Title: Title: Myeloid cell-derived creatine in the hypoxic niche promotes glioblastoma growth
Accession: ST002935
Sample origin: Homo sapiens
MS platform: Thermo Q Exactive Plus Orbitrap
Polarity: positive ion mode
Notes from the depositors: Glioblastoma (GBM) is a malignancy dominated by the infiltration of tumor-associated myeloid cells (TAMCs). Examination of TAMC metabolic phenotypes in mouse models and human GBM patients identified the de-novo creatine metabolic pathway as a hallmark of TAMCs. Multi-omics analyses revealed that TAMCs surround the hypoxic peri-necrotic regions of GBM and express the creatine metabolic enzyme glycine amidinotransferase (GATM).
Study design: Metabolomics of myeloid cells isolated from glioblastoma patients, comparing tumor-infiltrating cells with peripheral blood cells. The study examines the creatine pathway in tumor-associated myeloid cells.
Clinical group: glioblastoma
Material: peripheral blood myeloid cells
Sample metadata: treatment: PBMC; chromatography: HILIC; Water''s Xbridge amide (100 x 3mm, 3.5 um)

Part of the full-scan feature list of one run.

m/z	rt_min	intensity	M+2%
150.0583	2.54	4.6e4	-
112.0505	2.54	4.1e4	-
77.0709	2.54	3.7e4	-
165.1022	2.54	2.1e4	-
284.1701	2.54	1.6e4	-
81.0362	2.54	1.3e4	-
164.0917	2.54	1.1e4	-
284.9723	2.57	3.4e5	-
84.0573	2.57	1.1e5	-
121.9744	2.57	9.2e4	-
300.9462	2.57	6.1e4	-
204.9675	2.57	4.3e4	-
230.8099	2.57	2.7e4	-
262.9794	2.57	2.3e4	-
156.8776	2.57	1.5e4	-
371.0917	2.57	1.3e4	-
149.0709	2.57	1.2e4	-
89.0708	2.60	2.5e4	-
83.0876	2.60	1.8e4	-
60.0576	2.60	1.4e4	-
132.0848	2.60	1.4e4	-
218.0336	2.60	1.3e4	-
444.3320	2.60	1.1e4	-
71.0685	2.60	8.3e3	-
164.0818	2.64	1.5e4	-
153.0659	2.64	1.4e4	-
115.0502	2.64	1.3e4	-
310.1144	2.64	1.2e4	-
551.2093	2.66	2.0e5	-
535.2350	2.66	1.1e5	-
571.3058	2.66	8.5e4	-
497.2792	2.66	8.4e4	-
121.0162	2.66	6.3e4	-
81.0475	2.66	5.0e4	-
106.0525	2.66	4.4e4	-
120.0808	2.66	1.7e4	-
185.1284	2.66	1.5e4	-
504.3238	2.70	1.6e5	-
83.0641	2.70	4.1e4	-
83.0402	2.70	2.2e4	-
